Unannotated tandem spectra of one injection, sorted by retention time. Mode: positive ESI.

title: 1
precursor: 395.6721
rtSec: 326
x: [241.082, 247.062, 259.065, 269.134, 270.036, 271.064, 283.109, 289.098, 299.071, 300.993, 309.116, 313.113, 317.076, 319.064, 335.061, 336.034, 349.153, 350.020, 353.120, 359.114, 361.085, 367.105, 375.986, 376.223, 377.107, 378.074, 379.096, 385.744]
rel: [15, 12, 9, 15, 10, 22, 8, 21, 7, 12, 7, 9, 14, 13, 36, 10, 34, 12, 17, 9, 17, 23, 17, 8, 100, 34, 44, 7]

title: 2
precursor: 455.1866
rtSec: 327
x: [255.090, 299.137, 313.084, 337.109, 339.189, 355.097, 356.125, 357.110, 375.147, 391.206, 393.173, 395.064, 399.096, 409.102, 417.198, 419.200, 421.142, 435.168, 436.070, 437.136, 438.129, 438.967, 439.199]
rel: [3, 2, 3, 9, 2, 100, 16, 3, 2, 2, 4, 3, 2, 2, 2, 3, 2, 11, 6, 26, 7, 2, 3]

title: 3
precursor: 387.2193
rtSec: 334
x: [162.978, 259.083, 267.084, 269.106, 285.064, 286.078, 287.093, 288.099, 291.055, 301.061, 309.094, 310.142, 315.152, 327.078, 327.981, 328.148, 329.114, 333.079, 341.116, 343.130, 345.088, 346.028, 351.132, 352.092, 367.121, 368.269, 369.085, 370.069]
rel: [4, 5, 8, 11, 9, 4, 13, 4, 5, 6, 20, 6, 3, 25, 3, 3, 8, 3, 5, 5, 18, 4, 21, 3, 7, 8, 100, 17]

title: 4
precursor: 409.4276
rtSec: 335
x: [227.126, 275.085, 282.264, 290.172, 308.025, 309.061, 310.082, 311.116, 313.147, 322.081, 322.951, 331.146, 332.135, 337.201, 347.150, 350.177, 363.116, 364.108, 365.008, 368.188, 373.135, 374.144, 375.034, 381.055, 390.112, 391.147, 392.063, 393.156]
rel: [18, 10, 10, 20, 12, 47, 12, 14, 14, 10, 19, 15, 12, 32, 11, 19, 29, 14, 9, 11, 22, 39, 14, 10, 34, 100, 48, 36]

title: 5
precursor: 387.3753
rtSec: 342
x: [267.102, 269.121, 285.109, 287.099, 288.159, 291.108, 301.156, 302.122, 309.103, 310.122, 311.110, 327.117, 328.081, 329.090, 345.103, 351.117, 352.126, 367.135, 369.133, 370.139]
rel: [2, 6, 5, 13, 3, 4, 3, 2, 11, 3, 2, 15, 3, 13, 5, 15, 3, 2, 100, 21]

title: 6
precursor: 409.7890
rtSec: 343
x: [160.078, 161.015, 162.062, 174.071, 189.085, 213.107, 226.173, 241.119, 242.147, 253.043, 258.131, 259.113, 260.121, 261.153, 271.111, 291.053, 309.048, 310.085, 323.093, 337.106, 349.095, 351.103, 365.119, 374.173, 391.079, 392.186, 393.206, 394.064]
rel: [14, 12, 15, 7, 28, 8, 12, 9, 34, 8, 11, 17, 45, 7, 20, 8, 100, 15, 20, 15, 11, 15, 10, 8, 43, 19, 11, 10]

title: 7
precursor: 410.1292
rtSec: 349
x: [201.068, 242.077, 260.189, 269.173, 271.137, 281.068, 309.061, 310.054, 311.071, 312.078, 333.106, 337.193, 347.166, 348.133, 351.114, 363.165, 364.234, 365.196, 367.136, 374.025, 375.162, 381.107, 390.207, 391.061, 391.231, 392.183, 393.110, 394.093]
rel: [13, 16, 36, 17, 30, 15, 69, 20, 23, 13, 22, 22, 28, 19, 23, 19, 16, 27, 14, 16, 21, 16, 23, 60, 15, 36, 100, 19]

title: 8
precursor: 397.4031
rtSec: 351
x: [217.125, 227.042, 237.108, 239.151, 255.104, 271.118, 273.120, 276.143, 283.132, 287.145, 295.245, 299.091, 301.054, 311.167, 313.120, 315.133, 319.125, 320.148, 336.139, 337.116, 349.057, 351.140, 355.061, 361.105, 369.167, 378.137, 379.105, 380.136]
rel: [7, 9, 11, 7, 29, 7, 40, 8, 16, 12, 10, 18, 13, 7, 16, 50, 33, 11, 9, 27, 7, 18, 8, 29, 25, 21, 100, 23]

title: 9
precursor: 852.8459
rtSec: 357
x: [366.295, 380.358, 398.322, 399.280, 419.124, 435.113, 455.107, 560.215, 706.399, 707.397, 708.419]
rel: [3, 4, 23, 5, 2, 4, 4, 3, 100, 46, 8]

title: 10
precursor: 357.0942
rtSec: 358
x: [173.000, 235.040, 241.097, 261.072, 264.921, 267.166, 281.068, 283.153, 295.067, 297.051, 303.110, 304.001, 309.079, 311.141, 313.138, 320.969, 321.129, 335.116, 337.075, 337.240, 338.083, 338.221, 339.086, 340.117]
rel: [2, 4, 2, 2, 3, 2, 4, 3, 5, 3, 9, 2, 5, 3, 2, 3, 4, 2, 21, 6, 7, 3, 100, 17]

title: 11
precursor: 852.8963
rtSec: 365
x: [369.088, 395.107, 398.309, 405.204, 419.182, 420.157, 421.100, 423.179, 424.090, 435.116, 437.126, 439.203, 440.114, 449.084, 450.085, 451.100, 452.126, 453.117, 455.118, 706.350, 706.562, 707.424, 708.418, 815.878, 820.993, 832.175, 833.176, 834.206]
rel: [6, 3, 5, 5, 14, 4, 6, 100, 11, 8, 7, 9, 4, 5, 3, 62, 13, 37, 10, 22, 6, 14, 3, 3, 3, 6, 5, 6]

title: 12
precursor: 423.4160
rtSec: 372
x: [174.987, 203.099, 245.114, 283.025, 295.080, 296.137, 331.058, 332.165, 333.116, 335.116, 339.117, 361.099, 362.144, 363.115, 364.282, 365.093, 365.251, 377.214, 378.206, 379.144, 380.159, 381.023, 387.076, 393.249, 404.129, 405.130, 406.145, 407.122]
rel: [3, 3, 4, 3, 3, 3, 4, 4, 6, 7, 2, 5, 4, 7, 3, 3, 2, 3, 5, 12, 4, 2, 9, 2, 7, 100, 26, 18]

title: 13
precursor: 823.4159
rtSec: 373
x: [393.111, 409.089, 411.186, 419.122, 421.175, 423.147, 425.158, 427.091, 429.130, 433.129, 435.108, 436.009, 437.163, 439.098, 451.142, 453.116, 454.100, 489.195, 766.338, 782.618, 786.147, 787.210, 803.153, 803.415, 804.010, 804.401, 805.012, 805.233]
rel: [16, 48, 20, 15, 19, 100, 31, 16, 16, 28, 83, 31, 46, 35, 23, 39, 19, 19, 16, 15, 21, 32, 46, 16, 48, 25, 19, 22]

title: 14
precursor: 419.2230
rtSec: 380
x: [161.145, 227.110, 235.108, 245.111, 247.060, 251.114, 265.147, 269.109, 295.176, 301.070, 315.138, 319.111, 341.144, 347.214, 355.156, 357.220, 365.253, 366.179, 381.258, 383.225, 384.216, 385.141, 399.176, 400.172, 401.195, 402.216]
rel: [2, 3, 2, 6, 2, 2, 3, 3, 2, 3, 2, 3, 2, 4, 2, 2, 12, 4, 4, 50, 10, 2, 9, 6, 100, 24]

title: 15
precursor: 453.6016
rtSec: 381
x: [255.077, 269.125, 285.120, 302.152, 313.143, 330.062, 337.060, 338.068, 339.119, 355.095, 359.200, 371.082, 373.129, 377.049, 379.118, 381.105, 392.146, 393.156, 397.125, 407.144, 409.137, 417.143, 419.105, 423.117, 434.089, 435.126, 436.154, 437.130]
rel: [7, 9, 20, 7, 18, 9, 8, 9, 10, 28, 11, 7, 14, 11, 27, 8, 7, 10, 17, 8, 26, 22, 7, 8, 23, 75, 32, 100]

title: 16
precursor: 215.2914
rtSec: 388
x: [100.116, 145.022, 154.178, 157.062, 159.053, 171.147, 173.107, 182.089, 197.092]
rel: [2, 3, 4, 4, 3, 2, 16, 8, 100]

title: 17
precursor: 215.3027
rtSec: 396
x: [155.075, 156.112, 157.031, 169.128, 171.050, 173.091, 182.054, 197.074]
rel: [3, 3, 13, 5, 6, 5, 7, 100]

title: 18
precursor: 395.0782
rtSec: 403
x: [173.098, 175.145, 201.098, 221.170, 225.113, 239.069, 241.131, 243.077, 253.110, 289.104, 291.140, 293.126, 307.108, 309.115, 317.092, 319.097, 331.158, 333.218, 335.099, 337.155, 347.124, 349.187, 351.171, 353.151, 359.196, 375.082, 377.137, 378.155]
rel: [8, 11, 9, 9, 7, 7, 12, 21, 8, 10, 15, 15, 11, 7, 8, 19, 26, 23, 21, 31, 9, 34, 19, 7, 21, 11, 100, 30]

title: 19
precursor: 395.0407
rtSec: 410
x: [175.143, 237.092, 241.145, 243.082, 263.166, 265.100, 289.146, 291.155, 293.064, 294.093, 295.055, 307.151, 309.124, 317.072, 321.069, 333.141, 335.108, 347.168, 349.148, 350.158, 351.212, 359.119, 365.182, 375.155, 376.125, 377.143, 378.110, 379.132]
rel: [9, 12, 16, 10, 11, 20, 16, 21, 54, 13, 10, 19, 17, 16, 11, 17, 39, 17, 31, 9, 19, 11, 14, 75, 16, 62, 100, 16]

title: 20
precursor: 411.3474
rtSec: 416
x: [209.025, 227.168, 243.145, 253.051, 257.053, 287.161, 293.090, 297.059, 305.116, 307.213, 315.164, 323.184, 331.157, 333.142, 335.139, 336.110, 347.100, 348.177, 351.115, 353.109, 365.093, 366.186, 367.161, 375.135, 376.153, 392.142, 393.148, 394.174]
rel: [10, 10, 9, 11, 7, 10, 7, 9, 9, 8, 17, 9, 7, 32, 11, 8, 18, 10, 40, 7, 10, 9, 13, 32, 10, 34, 100, 20]

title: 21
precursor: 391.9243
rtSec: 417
x: [237.072, 265.040, 270.967, 291.145, 293.076, 307.104, 309.171, 319.051, 321.098, 327.151, 329.122, 330.179, 331.129, 332.203, 333.079, 335.088, 344.208, 345.113, 346.217, 347.134, 349.152, 355.113, 363.056, 373.116, 374.195, 375.143, 376.133, 378.046]
rel: [10, 14, 7, 7, 62, 24, 9, 7, 10, 20, 25, 8, 43, 10, 15, 13, 18, 45, 9, 18, 32, 12, 16, 100, 15, 28, 46, 49]

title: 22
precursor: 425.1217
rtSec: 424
x: [216.022, 265.037, 267.063, 285.091, 286.132, 325.114, 345.194, 351.172, 363.168, 365.096, 371.193, 379.139, 380.179, 381.215, 387.149, 391.076, 393.208, 405.148, 406.151, 407.183, 408.172, 409.138]
rel: [2, 3, 4, 19, 5, 3, 2, 2, 3, 3, 3, 3, 2, 2, 2, 3, 2, 27, 9, 100, 30, 7]

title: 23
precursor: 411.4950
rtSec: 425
x: [167.127, 227.170, 239.056, 269.108, 271.090, 273.133, 279.115, 291.116, 297.133, 305.144, 315.172, 333.064, 335.090, 337.183, 347.143, 349.175, 351.099, 352.096, 353.068, 365.124, 367.042, 369.133, 375.147, 376.204, 392.151, 393.137, 394.145, 395.184]
rel: [11, 18, 10, 12, 24, 17, 16, 18, 16, 18, 13, 24, 13, 14, 20, 12, 24, 10, 17, 22, 13, 10, 49, 11, 20, 100, 18, 27]

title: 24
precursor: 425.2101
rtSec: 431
x: [179.040, 267.131, 268.105, 283.177, 284.125, 285.116, 293.123, 335.165, 339.103, 345.184, 347.166, 349.116, 361.090, 363.200, 365.168, 379.182, 380.187, 387.150, 389.101, 391.189, 405.179, 406.193, 407.184, 408.216, 409.169]
rel: [3, 5, 2, 2, 2, 11, 2, 4, 2, 2, 3, 2, 5, 4, 2, 21, 4, 7, 3, 3, 71, 26, 100, 20, 3]

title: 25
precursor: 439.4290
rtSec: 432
x: [244.005, 282.991, 284.194, 285.074, 295.164, 297.089, 298.012, 312.164, 313.077, 314.213, 339.074, 340.159, 355.156, 357.110, 358.143, 363.127, 378.205, 393.164, 394.986, 395.184, 397.241, 403.275, 405.193, 409.163, 420.093, 421.207, 422.152, 423.168]
rel: [3, 3, 2, 8, 5, 2, 3, 3, 5, 4, 11, 3, 3, 100, 25, 3, 4, 3, 3, 2, 2, 7, 2, 6, 5, 30, 9, 7]

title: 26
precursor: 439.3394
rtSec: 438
x: [269.110, 285.094, 286.144, 295.065, 309.198, 321.077, 339.079, 355.110, 356.147, 357.135, 358.111, 363.066, 377.122, 381.116, 393.081, 394.169, 395.194, 401.235, 402.249, 403.233, 405.172, 409.154, 411.163, 419.152, 420.134, 421.204, 422.205, 423.144]
rel: [11, 20, 9, 8, 10, 10, 15, 11, 15, 76, 21, 11, 11, 29, 13, 16, 11, 9, 10, 23, 12, 13, 11, 28, 42, 100, 42, 34]

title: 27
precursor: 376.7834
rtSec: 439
x: [253.042, 261.144, 269.107, 273.022, 277.169, 287.160, 289.157, 301.176, 302.159, 305.146, 313.168, 315.111, 316.161, 317.195, 319.165, 320.115, 329.152, 330.130, 331.173, 333.132, 339.135, 341.117, 347.162, 348.153, 349.112, 357.131, 358.171, 359.144]
rel: [8, 12, 14, 7, 10, 15, 9, 13, 7, 12, 12, 48, 10, 18, 10, 6, 57, 10, 41, 29, 10, 22, 57, 12, 8, 100, 21, 66]

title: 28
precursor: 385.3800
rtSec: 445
x: [173.164, 185.094, 189.074, 197.106, 199.119, 201.142, 213.060, 215.131, 221.096, 227.173, 231.073, 245.082, 255.062, 257.218, 271.101, 287.178, 289.073, 293.156, 311.199, 321.184, 337.183, 339.198, 340.206, 349.240, 350.253, 367.232, 367.678, 368.235]
rel: [4, 3, 3, 4, 4, 6, 4, 5, 5, 4, 6, 4, 5, 4, 3, 3, 3, 4, 3, 8, 10, 9, 3, 26, 4, 100, 3, 14]

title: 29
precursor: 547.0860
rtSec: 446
x: [337.205, 367.228, 368.216, 385.210, 386.202, 529.122, 530.201]
rel: [2, 15, 5, 100, 26, 3, 2]

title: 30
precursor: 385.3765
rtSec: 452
x: [173.114, 199.067, 203.115, 213.110, 215.177, 217.185, 225.201, 227.201, 231.076, 245.112, 255.194, 256.067, 257.084, 279.116, 291.120, 307.292, 309.143, 311.264, 321.198, 337.218, 338.201, 339.231, 340.155, 349.178, 350.218, 366.159, 367.205, 368.201]
rel: [4, 3, 4, 4, 4, 2, 2, 3, 8, 4, 5, 3, 4, 3, 5, 2, 3, 3, 6, 7, 4, 15, 4, 21, 3, 7, 100, 17]

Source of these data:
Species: Fungi
Mass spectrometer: amaZon X
Preparation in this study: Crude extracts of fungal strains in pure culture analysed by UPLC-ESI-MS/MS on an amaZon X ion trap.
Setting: root endosphere isolate
Method: UPLC-ESI-MS/MS, amaZon X
Material: crude extract of pure fungal culture
Project: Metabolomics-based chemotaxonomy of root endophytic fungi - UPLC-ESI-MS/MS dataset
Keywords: Endophytes, Fungi
Accession: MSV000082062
